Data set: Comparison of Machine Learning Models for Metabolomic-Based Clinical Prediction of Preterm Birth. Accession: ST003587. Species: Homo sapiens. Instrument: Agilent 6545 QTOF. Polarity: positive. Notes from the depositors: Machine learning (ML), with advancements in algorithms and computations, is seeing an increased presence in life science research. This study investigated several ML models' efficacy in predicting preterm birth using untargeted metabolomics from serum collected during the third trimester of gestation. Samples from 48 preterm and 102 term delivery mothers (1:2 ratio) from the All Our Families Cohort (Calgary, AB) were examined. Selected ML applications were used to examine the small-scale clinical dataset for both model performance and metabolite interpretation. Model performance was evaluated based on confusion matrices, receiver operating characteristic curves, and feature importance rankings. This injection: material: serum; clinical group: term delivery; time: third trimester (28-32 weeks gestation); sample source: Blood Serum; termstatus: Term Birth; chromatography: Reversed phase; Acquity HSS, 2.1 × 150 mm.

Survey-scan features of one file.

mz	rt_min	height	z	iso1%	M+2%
125.071	2.74	1.1e3	-	-	-
180.101	2.75	6.1e2	-	-	-
186.074	2.76	1.1e3	-	-	-
190.143	2.76	8.2e2	-	-	-
261.121	2.77	1.9e3	-	-	-
181.084	2.77	6.4e2	-	-	-
279.131	2.77	6.1e2	-	-	-
187.094	2.77	1.1e3	-	-	-
139.076	2.77	7.5e2	-	-	-
120.531	2.78	1.0e3	-	-	-
217.104	2.78	6.6e2	-	-	-
125.060	2.78	7.7e2	-	-	-
205.045	2.79	2.4e3	-	-	-
146.041	2.79	5.3e2	-	-	-
262.105	2.79	6.6e2	-	-	-
169.084	2.79	5.4e2	-	-	-
194.117	2.80	4.5e2	-	-	-
240.122	2.80	2.8e3	1	14	-
326.243	2.80	8.2e2	-	-	-
291.140	2.80	4.9e2	-	-	-
242.139	2.81	7.0e2	-	-	-
295.128	2.82	1.4e3	-	-	-
158.002	2.82	6.5e2	-	-	-
168.063	2.82	2.9e3	-	-	-
185.042	2.82	5.7e2	-	-	-
164.068	2.83	1.3e3	-	-	-
307.162	2.83	1.8e3	-	-	-
299.159	2.84	1.2e3	-	-	-
205.094	2.84	6.3e2	-	-	-
185.079	2.84	2.0e3	-	-	-
334.173	2.84	1.7e3	-	-	-
147.053	2.84	9.5e2	-	-	-
216.123	2.84	6.1e2	-	-	-
224.126	2.85	7.7e2	-	-	-
240.084	2.85	6.5e2	-	-	-
171.063	2.86	2.3e3	-	-	-
407.189	2.86	4.9e2	-	-	-
89.940	2.86	4.4e2	-	-	-
320.157	2.87	1.6e3	-	-	-
182.079	2.87	6.2e2	-	-	-
224.090	2.88	1.1e3	-	-	-
215.089	2.89	8.7e2	-	-	-
217.087	2.89	7.9e2	-	-	-
152.107	2.89	5.3e2	-	-	-
167.068	2.90	2.1e3	-	-	-
170.080	2.90	4.5e2	-	-	-
200.071	2.91	7.1e2	-	-	-
130.065	2.91	6.8e2	-	-	-
115.964	2.92	4.6e2	-	-	-
244.155	2.92	1.7e3	-	-	-
229.104	2.93	2.7e3	-	-	-
302.147	2.93	1.5e3	-	-	-
259.075	2.93	8.2e2	-	-	-
342.154	2.93	5.2e2	-	-	-
255.084	2.93	5.1e2	-	-	-
289.084	2.94	4.7e2	-	-	-
211.057	2.94	4.4e2	-	-	-
209.079	2.95	1.1e3	-	-	-
290.159	2.95	6.7e2	-	-	-
164.068	2.95	2.4e3	-	-	-
107.541	2.95	6.8e2	-	-	-
219.053	2.96	1.2e3	-	-	-
194.079	2.96	7.0e2	-	-	-
279.074	2.96	1.3e3	-	-	-
305.066	2.96	7.1e2	-	-	-
117.039	2.97	1.1e3	-	-	-
122.019	2.97	7.5e2	-	-	-
155.068	2.97	6.3e2	-	-	-
116.070	2.98	2.2e3	-	-	-
181.047	2.98	1.0e3	-	-	-
273.094	2.99	1.6e3	-	-	-
125.107	2.99	2.3e3	-	-	-
242.100	2.99	1.5e3	-	-	-
212.128	2.99	1.3e3	-	-	-
108.080	2.99	7.7e2	-	-	-
180.063	3.00	1.4e3	-	-	-
78.997	3.00	7.0e2	-	-	-
223.094	3.00	5.8e2	-	-	-
220.118	3.00	1.0e3	-	-	-
395.177	3.01	1.1e3	-	-	-
337.172	3.01	8.1e2	-	-	-
231.084	3.01	2.0e3	-	-	-
207.024	3.01	5.7e2	-	-	-
305.119	3.02	5.9e2	-	-	-
245.099	3.03	2.2e3	-	-	-
437.311	3.03	1.4e3	1	25	-
121.520	3.03	5.8e2	-	-	-
291.131	3.03	5.0e2	-	-	-
309.141	3.03	4.6e2	-	-	-
289.125	3.03	9.3e2	-	-	-
147.031	3.03	4.8e2	-	-	-
226.104	3.04	1.6e3	-	-	-
132.004	3.04	1.1e3	-	-	-
173.078	3.04	1.0e3	-	-	-
572.340	3.05	4.5e2	-	-	-
111.968	3.05	4.5e2	-	-	-
231.120	3.05	3.3e3	1	13	-
80.993	3.05	4.8e2	-	-	-
239.139	3.06	2.9e3	1	18	-
254.099	3.06	5.0e2	-	-	-
